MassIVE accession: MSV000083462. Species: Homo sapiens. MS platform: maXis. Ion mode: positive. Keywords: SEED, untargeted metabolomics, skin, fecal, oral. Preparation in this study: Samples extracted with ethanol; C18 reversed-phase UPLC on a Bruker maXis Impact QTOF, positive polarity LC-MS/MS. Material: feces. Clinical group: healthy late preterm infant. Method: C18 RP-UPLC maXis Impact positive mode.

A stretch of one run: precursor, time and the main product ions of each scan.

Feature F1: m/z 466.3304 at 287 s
peak_mz;Intensity %
107.0890;5.4
119.0892;4.6
133.1054;5.4
145.1055;6.6
147.1212;6.9
157.1058;6.8
158.0862;21.7
159.1217;11.1
161.1374;6.4
171.1223;5.5
183.1225;4.8
185.1382;7.8
199.1541;17.2
201.1697;5.2
209.1385;21.8
211.1538;11.2
213.1703;22.7
223.1547;4.8
225.1708;8.4
227.1499;28.4
227.1862;11.9
228.1535;5.5
229.1652;7.4
241.1666;4.7
241.2021;8.2
243.1816;5.6
293.2352;6.0
295.2159;5.0
295.2505;7.2
319.2518;35.2
320.2554;10.3
337.2629;77.1
338.2660;20.6
412.2973;100.0
413.3006;29.6
430.3082;8.4

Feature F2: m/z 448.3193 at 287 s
peak_mz;Intensity %
107.0887;11.1
119.0889;9.7
121.1042;10.5
133.1051;15.1
145.1058;14.4
147.1212;15.8
157.1052;13.1
158.0858;38.8
159.1219;25.6
161.1372;10.7
171.1220;11.4
173.1377;9.6
185.1383;13.9
187.1530;9.8
197.1378;9.5
199.1542;25.1
201.1707;10.7
209.1378;28.8
211.1540;21.2
213.1691;31.8
225.1709;11.8
227.1502;30.5
227.1861;18.0
229.1649;16.5
239.1866;10.4
241.2004;11.0
293.2346;9.1
295.2509;10.4
319.2518;48.3
320.2538;12.1
337.2625;100.0
338.2657;20.7
355.2727;12.6
412.2972;79.5
413.3001;23.4
430.3082;9.8

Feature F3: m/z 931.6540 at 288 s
peak_mz;Intensity %
319.2519;3.2
337.2624;18.1
338.2660;4.6
412.2971;100.0
413.3007;29.0
414.3036;4.1
430.3083;68.5
431.3115;20.6
432.3131;2.8
448.3193;26.7
449.3228;8.1
464.2967;5.2
466.3301;31.3
467.3336;9.2

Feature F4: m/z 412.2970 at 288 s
peak_mz;Intensity %
93.0739;23.6
97.1045;40.3
105.0730;21.0
107.0886;44.9
109.1044;21.1
119.0902;27.5
125.0998;77.3
133.1049;25.5
135.1204;21.0
143.0895;24.3
145.1060;38.9
147.1218;39.7
149.0643;97.6
157.1058;34.9
158.0859;38.6
159.1208;53.7
171.1207;37.2
173.1380;33.7
185.1381;40.4
189.1195;32.2
199.1550;60.4
201.1697;25.2
209.1375;60.8
211.1544;30.4
213.1703;59.0
214.1757;24.5
227.1487;53.6
227.1881;28.2
229.1665;24.1
293.2347;21.1
319.2516;44.6
320.2524;27.3
337.2627;100.0
338.2679;53.1
355.2896;27.0
412.2993;65.0

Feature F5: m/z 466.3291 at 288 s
peak_mz;Intensity %
107.0882;8.0
119.0887;6.7
121.1043;6.6
126.0250;9.3
133.1045;9.2
145.1052;9.2
147.1205;10.1
157.1056;7.8
158.0852;22.5
159.1212;15.0
161.1371;8.3
173.1373;6.1
185.1375;8.9
199.1532;20.5
201.1689;12.5
209.1380;22.8
211.1536;12.7
213.1696;23.6
215.1849;10.7
225.1696;8.2
227.1492;28.4
227.1854;13.7
229.1643;8.3
241.2011;8.8
243.1806;6.0
293.2350;6.2
295.2496;8.2
319.2507;36.2
320.2537;9.8
337.2617;76.8
338.2656;22.4
339.2753;6.3
412.2960;100.0
413.2995;30.2
430.3081;9.7
464.2952;6.6

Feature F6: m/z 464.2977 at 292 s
peak_mz;Intensity %
95.0883;21.9
107.0883;27.8
109.1041;19.6
119.0884;21.3
126.0258;100.0
133.1055;30.0
135.1208;37.9
145.1054;29.5
147.1216;37.8
149.1378;23.2
157.1063;19.4
158.0863;18.5
159.1221;37.6
161.1385;37.6
175.1535;27.0
177.1327;30.7
185.1388;24.5
189.1691;30.2
199.1541;28.4
201.1706;83.8
202.1741;17.8
208.0706;40.4
213.1706;34.3
215.1859;80.9
227.1461;17.1
227.1865;22.0
229.1668;22.0
241.2031;17.0
319.2537;21.1
321.2682;25.5
337.2656;64.8
339.2788;45.4
412.2974;85.6
413.3012;18.2
430.3107;17.8
464.2959;71.4

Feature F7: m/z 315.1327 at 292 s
peak_mz;Intensity %
105.0371;34.1
106.0399;2.1
149.0643;100.0
150.0679;7.6
153.0762;2.3
158.1581;3.8
209.0663;14.3
210.0710;2.1
253.0945;3.5

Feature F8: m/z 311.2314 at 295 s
peak_mz;Intensity %
81.0736;9.5
83.0900;5.6
91.0568;11.8
93.0733;13.5
95.0524;7.6
95.0885;12.8
99.0483;5.9
105.0367;39.6
105.0728;10.3
107.0898;14.0
109.1047;11.4
111.0484;8.6
111.0825;8.2
119.0899;10.2
121.1046;8.0
123.0843;9.0
125.1006;9.0
131.0897;12.1
133.1053;8.1
135.0839;14.1
135.1218;6.9
137.0996;6.0
139.1179;6.4
142.1643;7.4
145.1069;6.5
147.0824;6.1
147.1212;8.1
149.0646;100.0
149.1013;10.0
153.0988;6.0
161.1039;5.6
163.1171;17.3
275.2089;9.2
293.2216;12.4
294.2234;5.8
309.2145;6.5

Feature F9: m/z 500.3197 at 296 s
peak_mz;Intensity %
107.0892;15.7
109.1051;10.3
121.1058;13.6
126.0256;32.7
133.1048;36.0
135.1225;18.1
145.1053;17.0
147.1208;16.8
149.1357;16.0
157.1074;11.8
159.1209;21.8
161.1377;15.9
175.1166;19.0
175.1559;10.6
177.1340;10.7
187.1541;10.1
189.1717;13.9
199.1534;12.8
201.1697;22.9
208.0718;16.3
211.1549;14.2
215.1870;25.8
253.2034;11.3
255.2171;11.2
261.1184;100.0
262.1209;17.6
283.2520;18.4
321.2682;15.1
339.2794;32.7
340.2804;17.7
377.1684;13.8
437.1889;24.7
464.2961;100.0
465.3008;35.3
497.2178;21.1
498.2179;11.5

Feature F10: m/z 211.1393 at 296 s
peak_mz;Intensity %
77.0417;9.7
79.0566;5.4
81.0374;6.8
83.0511;5.4
91.0582;4.2
93.0752;4.1
95.0514;11.9
105.0372;100.0
105.0734;6.3
106.0400;5.5
109.0654;2.8
123.0846;3.1
129.0782;2.5
149.0641;65.3
149.1007;2.5
150.0667;3.4

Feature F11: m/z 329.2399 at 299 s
peak_mz;Intensity %
79.0569;9.7
81.0723;10.0
83.0526;8.9
85.0312;7.7
93.0720;10.2
95.0524;8.4
95.0892;10.8
97.1041;11.4
105.0365;26.6
105.0727;13.0
107.0885;12.8
109.1055;15.2
119.0875;6.3
121.1040;10.5
123.0837;13.7
125.1001;12.4
131.0899;6.8
133.1034;7.5
135.1203;8.5
139.1146;16.9
145.1047;6.3
147.0847;7.0
147.1217;11.9
149.0636;100.0
149.0996;11.0
151.1167;6.6
155.1117;8.0
157.1072;7.1
157.1274;14.6
163.1171;6.4
173.1234;7.4
175.1161;12.9
181.1747;6.0
193.1277;30.6
211.1384;33.6
293.2185;28.1

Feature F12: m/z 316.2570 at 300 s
peak_mz;Intensity %
85.0315;12.5
105.0364;44.2
106.0404;4.0
149.0635;100.0
150.0663;12.8
316.2570;3.7

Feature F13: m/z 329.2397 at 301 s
peak_mz;Intensity %
81.0717;10.8
83.0513;9.5
93.0728;14.5
95.0876;19.8
97.0693;7.8
97.1049;8.1
99.0823;7.4
105.0362;30.7
105.0729;9.8
107.0879;9.1
109.1044;25.9
119.0890;15.1
121.0685;7.6
121.1029;14.4
123.0830;10.2
125.0985;12.3
129.0727;7.3
131.0904;7.6
133.1040;12.1
139.1149;48.2
141.0934;10.4
145.1050;7.4
147.1202;8.4
149.0639;100.0
151.1162;15.3
155.1096;14.5
157.1267;45.5
165.1324;10.2
173.1216;29.1
193.1266;20.2
195.1438;9.5
209.2080;12.7
211.1398;25.2
275.2094;12.4
293.2212;37.7
294.2226;14.1

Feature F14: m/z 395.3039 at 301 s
peak_mz;Intensity %
93.0740;13.0
105.0733;20.2
107.0874;19.3
109.1048;18.1
119.0891;15.6
121.1053;17.1
125.0984;13.0
127.1159;12.8
131.0887;22.8
133.1054;33.1
135.1204;22.4
137.1008;14.9
143.0899;29.2
145.1045;50.3
147.1193;23.9
155.0889;15.2
157.1055;50.0
159.1201;70.0
161.1370;18.5
171.1201;30.7
173.1355;21.0
183.1224;29.5
185.1364;26.5
187.1533;12.8
197.1382;28.9
199.1526;39.0
211.1539;44.7
213.1687;34.0
225.1696;16.4
227.1853;22.2
239.1840;28.8
252.1914;13.5
253.2011;45.3
254.2004;13.1
279.2170;14.5
395.3028;100.0

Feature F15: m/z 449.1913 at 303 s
peak_mz;Intensity %
81.0730;2.4
93.0715;2.1
97.1050;3.6
107.0887;2.2
109.1046;1.6
121.0689;1.9
121.1064;2.6
125.1000;5.2
131.0886;4.5
133.1045;1.9
139.1141;6.0
145.1051;4.1
147.1211;2.5
159.1219;2.0
163.1146;1.6
171.1171;2.0
185.1331;2.2
189.1166;7.0
199.1545;2.6
203.1339;6.8
211.1526;1.9
227.1357;8.1
233.0823;2.0
241.1522;8.6
245.1443;9.2
259.1616;10.0
333.1026;23.9
334.1053;3.4
337.2572;3.4
411.2502;2.3
429.2586;1.8
429.3116;9.4
430.3130;2.8
446.2570;2.7
447.2578;5.7
449.1915;100.0

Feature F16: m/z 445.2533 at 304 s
peak_mz;Intensity %
95.0877;12.4
97.1041;13.2
105.0367;14.6
105.0725;8.9
107.0895;10.2
121.1042;9.4
125.0998;14.2
133.1065;10.4
135.1205;10.7
139.1167;20.1
145.1053;15.6
149.0641;100.0
150.0650;10.4
159.0708;9.3
171.1133;9.5
189.1168;14.1
199.1545;11.2
203.1328;26.0
217.1469;10.8
227.1347;30.0
227.1828;11.6
233.0840;15.2
241.1492;13.3
245.1458;19.3
253.2018;16.4
259.1594;18.9
275.1172;29.5
333.1055;38.9
409.2370;10.3
411.2522;9.6
429.2642;13.2
429.3143;27.2
443.2609;11.9
443.3044;12.3
443.3480;10.2
445.2553;88.7

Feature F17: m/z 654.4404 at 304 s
peak_mz;Intensity %
84.0479;3.6
126.0582;42.9
127.0614;3.4
138.0591;38.6
139.0600;2.4
144.0703;10.3
168.0703;21.0
186.0814;24.3
187.0860;3.9
204.0926;100.0
205.0940;10.2
222.1022;2.1
337.1139;84.7
338.1183;22.9
339.1153;3.8
397.3210;10.6
398.3263;4.1
415.3318;3.1

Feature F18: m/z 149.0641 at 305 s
peak_mz;Intensity %
77.0420;26.7
78.0459;3.2
95.0522;37.7
96.0536;4.7
105.0388;100.0
106.0450;4.1
149.0648;16.8

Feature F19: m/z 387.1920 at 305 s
peak_mz;Intensity %
69.0401;2.4
85.0308;2.5
91.0561;2.5
93.0732;12.2
95.0531;2.9
95.0893;2.6
103.0599;2.9
105.0474;5.9
105.0732;100.0
106.0765;9.6
109.0700;2.6
111.0466;2.3
119.0541;5.4
121.0685;22.9
129.0579;3.2
133.1090;2.6
135.0835;2.9
140.0058;2.2
149.0656;2.4
163.1556;3.3
205.1267;2.9
385.2725;2.2

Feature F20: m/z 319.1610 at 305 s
peak_mz;Intensity %
91.0560;12.4
105.0366;16.8
105.0730;7.8
107.0432;5.5
133.0671;4.7
133.1055;5.9
147.0844;4.6
149.0656;18.3
150.0676;14.4
151.0699;14.4
169.1069;5.2
183.1249;5.1
197.1209;16.1
213.1732;5.0
226.2193;9.4
228.2367;4.6
319.1620;100.0

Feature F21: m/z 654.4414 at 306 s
peak_mz;Intensity %
126.0589;26.6
138.0582;23.8
144.0694;6.6
168.0703;13.9
186.0809;16.1
204.0928;66.0
205.0954;8.8
337.1150;100.0
338.1175;32.1
339.1219;3.3
397.3217;5.4
415.3362;2.9
651.3895;3.2
652.3943;2.2

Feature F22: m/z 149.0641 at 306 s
peak_mz;Intensity %
77.0416;21.9
95.0519;41.3
105.0374;100.0
106.0490;6.2
149.0651;15.0

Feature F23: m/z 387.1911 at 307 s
peak_mz;Intensity %
79.0577;5.6
85.0326;7.0
95.0895;4.0
105.0408;3.7
105.0731;100.0
106.0758;13.0
107.0882;6.0
109.1049;4.1
121.0685;20.7
125.0976;4.1
133.1009;4.0
144.1057;3.6
147.0841;5.3
147.1194;7.0
149.0626;6.2
159.0909;4.5
161.1364;4.2
165.0936;4.2
179.1114;3.8
275.2063;3.8
385.2601;4.0
385.3163;4.1
387.1962;4.9

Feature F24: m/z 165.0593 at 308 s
peak_mz;Intensity %
65.0408;4.9
77.0412;6.3
95.0519;16.4
105.0399;39.2
106.0403;9.5
111.0479;6.1
121.0318;100.0
122.0370;9.3
124.0905;4.1
165.0594;7.6

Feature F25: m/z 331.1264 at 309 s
peak_mz;Intensity %
85.0305;2.8
105.0366;26.4
121.0320;56.7
122.0361;2.5
149.0640;100.0
150.0674;9.5
165.0589;61.0
166.0625;3.0

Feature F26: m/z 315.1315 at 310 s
peak_mz;Intensity %
105.0365;39.6
106.0395;2.7
149.0637;100.0
150.0665;10.3

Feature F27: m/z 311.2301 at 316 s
peak_mz;Intensity %
81.0735;4.5
93.0736;3.3
95.0887;7.8
97.1047;6.0
99.0832;3.5
105.0368;34.7
105.0748;3.8
107.0897;13.7
109.1025;4.6
119.0899;4.2
121.1050;3.6
131.0907;3.4
133.1045;4.7
135.1213;4.9
137.0643;7.9
137.1000;4.4
141.0739;5.2
143.0870;2.9
145.1072;5.7
147.0843;3.0
147.1203;4.6
149.0636;100.0
149.1003;5.2
153.1328;3.9
157.1035;3.3
159.1214;4.1
165.0986;3.1
167.1131;6.2
181.1311;3.2
185.1381;2.9
189.1261;3.6
201.1697;3.5
275.2057;3.4
291.2119;4.1
309.1841;3.1
309.2129;3.4

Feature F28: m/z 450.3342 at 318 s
peak_mz;Intensity %
107.0886;6.8
109.1041;5.7
119.0883;5.9
121.1048;9.1
133.1046;8.5
135.1207;11.3
145.1051;6.7
147.1208;13.4
149.1363;12.8
158.0859;23.2
159.1212;10.3
161.1371;17.8
163.1160;8.7
163.1527;6.9
175.1528;15.7
177.1326;11.9
185.1373;7.1
187.1529;7.0
189.1684;9.9
199.1525;6.8
201.1692;29.5
202.1717;5.6
213.1695;8.7
215.1860;21.9
229.1646;5.5
238.1495;7.9
252.1663;8.2
254.2093;7.2
257.1971;5.9
321.2666;31.6
322.2715;7.7
339.2773;59.5
340.2822;15.6
413.3158;8.5
414.3120;100.0
415.3157;27.6

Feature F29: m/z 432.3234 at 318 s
peak_mz;Intensity %
105.0730;80.2
107.0882;22.0
109.1044;20.0
119.0885;19.3
121.0678;33.9
121.1046;26.0
125.1005;19.0
133.1049;28.4
135.1201;24.0
145.1048;32.8
147.1202;40.0
149.1363;28.4
158.0859;36.3
159.1204;39.0
161.1368;50.0
171.1209;15.8
173.1370;25.7
175.1524;28.7
177.1312;25.0
185.1370;15.8
187.1504;23.3
201.1705;50.8
213.1687;29.1
215.1855;58.6
227.1343;26.8
227.1857;25.1
239.1846;17.9
245.1446;19.7
254.2103;29.3
255.2164;18.2
321.2666;48.4
339.2767;85.5
340.2811;20.1
413.3170;88.4
414.3142;100.0
415.3160;25.2

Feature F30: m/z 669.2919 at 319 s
peak_mz;Intensity %
95.0517;2.4
105.0730;3.8
138.0572;2.2
143.0893;3.1
163.1163;1.8
169.1055;10.0
170.1091;2.7
183.1194;1.8
185.1351;3.2
204.0909;3.7
209.1386;2.4
227.1490;20.4
228.1511;4.6
245.1482;2.4
287.1736;5.7
288.1776;2.4
309.1547;3.7
337.1163;2.4
353.2036;3.7
369.1757;4.7
409.1744;8.8
410.1746;2.6
414.3134;2.7
429.1978;7.9
430.2063;3.1
489.2191;10.0
490.2236;4.1
549.2448;28.5
550.2495;9.0
551.2490;3.1
609.2691;60.1
610.2709;18.3
611.2787;4.0
666.4655;1.9
667.3589;4.4
669.2922;100.0

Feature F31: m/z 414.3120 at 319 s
peak_mz;Intensity %
81.0732;22.6
93.0729;19.7
95.0888;31.4
105.0719;25.6
107.0882;60.8
109.1047;28.0
119.0880;25.8
121.1047;37.3
123.1205;18.2
131.0905;20.4
133.1051;53.0
135.1218;44.8
137.0993;24.1
145.1044;39.5
147.1211;65.1
149.1356;32.9
158.0853;54.9
159.1197;54.9
161.1364;49.2
163.1167;29.2
173.1364;18.7
175.1537;50.2
177.1324;40.8
187.1537;44.7
189.1704;41.8
199.1541;24.9
201.1686;100.0
213.1695;44.4
215.1845;76.5
225.1688;19.5
227.1876;23.7
229.1630;21.8
321.2658;54.2
339.2777;86.5
340.2795;32.3
414.3132;53.4

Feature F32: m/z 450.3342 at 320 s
peak_mz;Intensity %
105.0725;6.9
107.0887;8.6
119.0898;5.5
121.1049;7.8
133.1049;8.8
135.1206;11.7
145.1057;6.2
147.1211;12.7
149.1368;15.1
158.0855;21.8
159.1214;11.1
161.1368;15.8
163.1163;9.3
163.1526;7.8
173.1370;6.3
175.1530;18.2
177.1322;12.7
187.1525;7.1
189.1682;11.1
199.1538;6.2
201.1694;29.9
211.1537;6.8
213.1698;8.9
215.1857;23.8
217.1644;5.5
227.1862;6.0
229.1650;6.8
238.1506;6.3
252.1659;7.4
254.2096;6.8
321.2668;30.6
322.2699;7.6
339.2778;62.5
340.2809;14.3
414.3129;100.0
415.3158;27.7

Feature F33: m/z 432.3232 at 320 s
peak_mz;Intensity %
105.0730;100.0
106.0766;15.6
107.0879;23.2
119.0898;21.9
121.0682;55.5
121.1039;18.5
125.1003;20.0
131.0881;16.1
133.1045;21.0
135.1188;17.9
145.1051;27.4
147.1214;34.6
158.0858;24.3
159.1210;37.9
161.1367;30.9
173.1373;15.9
175.1528;25.9
177.1314;24.2
187.1532;19.4
199.1530;20.7
201.1688;51.1
211.1536;17.9
213.1691;24.2
215.1846;40.5
227.1356;18.6
227.1853;16.4
229.1645;15.6
239.1856;15.8
254.2088;19.7
255.2157;17.1
321.2649;34.7
339.2782;69.1
340.2799;17.5
413.3153;43.1
414.3137;65.3
415.3181;17.6

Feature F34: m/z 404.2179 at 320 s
peak_mz;Intensity %
69.0376;2.8
79.0574;2.2
83.0511;4.7
85.0307;4.6
91.0579;3.7
93.0733;19.6
95.0526;2.4
99.0463;2.3
103.0553;3.1
105.0727;100.0
106.0761;9.5
111.0476;6.3
119.0531;5.1
121.0680;81.5
122.0712;7.8
129.0579;13.2
143.0055;2.1
147.0685;7.8
153.0361;2.5
163.0825;3.0
267.1309;2.1

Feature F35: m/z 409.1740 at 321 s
peak_mz;Intensity %
85.0310;1.3
93.0736;2.4
105.0721;3.1
106.0772;1.1
107.0859;1.8
111.0841;1.0
119.0872;1.1
121.1049;0.9
125.0284;0.9
131.0890;1.0
133.1041;0.9
135.0878;0.9
135.1206;2.6
145.1056;1.1
147.1204;1.7
151.0752;1.2
161.1014;0.9
181.1273;1.0
289.1097;1.7
407.2488;3.2
409.1743;100.0

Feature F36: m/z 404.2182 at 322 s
peak_mz;Intensity %
69.0371;3.4
79.0576;4.6
83.0511;4.2
85.0304;5.4
91.0576;3.5
93.0722;15.1
95.0864;3.8
97.1061;2.2
99.0469;4.1
103.0561;3.1
105.0417;3.5
105.0732;100.0
106.0772;8.1
107.0862;2.1
109.1049;2.5
111.0487;10.7
121.0682;74.9
122.0692;5.7
125.0978;2.2
129.0576;9.2
147.0707;9.5
149.0620;2.4
159.1213;2.5
163.0795;4.0
163.1150;2.4
267.1302;5.0
277.2256;2.1

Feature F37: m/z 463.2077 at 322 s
peak_mz;Intensity %
95.0876;2.0
105.0707;1.8
107.0884;2.4
119.0917;1.6
121.1040;4.3
123.1200;2.0
125.0981;2.5
126.0254;10.1
133.1050;3.0
135.1214;3.7
145.1051;4.8
147.1212;5.4
149.1342;3.0
151.1155;1.7
153.1338;2.4
159.1213;3.2
161.1372;4.8
173.1352;2.1
175.1521;3.0
177.1334;2.4
189.1314;1.7
201.1672;5.9
208.0685;2.3
211.1517;1.6
215.1863;2.9
227.1334;2.5
233.0854;2.9
243.0878;4.3
261.1194;1.7
321.2682;2.6
339.2783;3.5
347.1180;22.6
348.1209;4.2
460.2878;3.1
461.2628;4.3
463.2071;100.0

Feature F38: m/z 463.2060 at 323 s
peak_mz;Intensity %
81.0739;3.0
95.0863;2.7
109.1044;2.2
119.0899;2.3
121.1050;2.6
125.1002;3.2
126.0251;8.4
131.0872;2.3
135.1201;3.0
145.1051;3.9
147.1216;3.6
148.1233;2.0
149.1367;2.3
159.1205;2.3
161.1372;3.5
163.1156;2.1
175.1529;2.7
189.1259;2.8
189.1687;2.7
201.1687;3.6
215.1851;3.7
217.1493;2.7
219.1822;2.3
227.1342;4.6
233.0842;2.9
243.0898;14.2
245.1429;2.2
255.1679;4.3
255.2153;2.1
339.2770;5.5
347.1205;18.3
348.1269;6.4
349.1335;2.2
443.2794;2.8
461.2871;4.5
463.2069;100.0

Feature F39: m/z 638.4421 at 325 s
peak_mz;Intensity %
125.0994;4.0
126.0585;51.0
127.0602;4.6
135.1214;2.9
138.0590;22.0
139.0592;2.8
144.0696;9.4
145.0717;2.5
147.1206;2.8
149.1358;3.6
161.1378;3.2
165.0932;3.2
167.1085;2.5
168.0685;15.1
169.0738;2.7
186.0812;20.7
189.1168;3.4
204.0916;100.0
205.0935;11.5
206.0945;2.4
222.0993;5.0
227.1319;5.9
249.1509;2.8
289.2267;2.4
307.1944;3.0
321.1804;2.4
321.2117;4.2
337.1129;3.7
351.2221;2.4
397.3173;4.9
399.3357;7.5
400.3358;4.2
613.3240;2.4
635.3948;5.7
636.3390;3.3
636.3984;5.0

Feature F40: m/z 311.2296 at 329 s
peak_mz;Intensity %
67.0585;3.7
79.0569;6.5
81.0723;7.1
83.0883;4.8
91.0551;5.3
93.0731;5.5
95.0525;4.0
95.0883;5.4
97.1037;7.9
105.0374;40.5
105.0722;7.1
107.0535;5.1
107.0902;8.2
109.0684;4.1
109.1047;7.0
119.0513;23.6
119.0882;8.7
120.0562;4.1
121.1037;7.3
125.0996;7.4
131.0892;12.4
133.1043;5.6
135.0830;4.4
135.1190;4.2
137.0998;4.5
142.0824;9.6
145.1041;4.3
147.0489;9.0
147.1202;6.5
149.0635;100.0
149.0999;5.6
151.1154;5.5
155.1111;4.8
157.1061;6.1
163.1141;4.0
275.2069;9.0
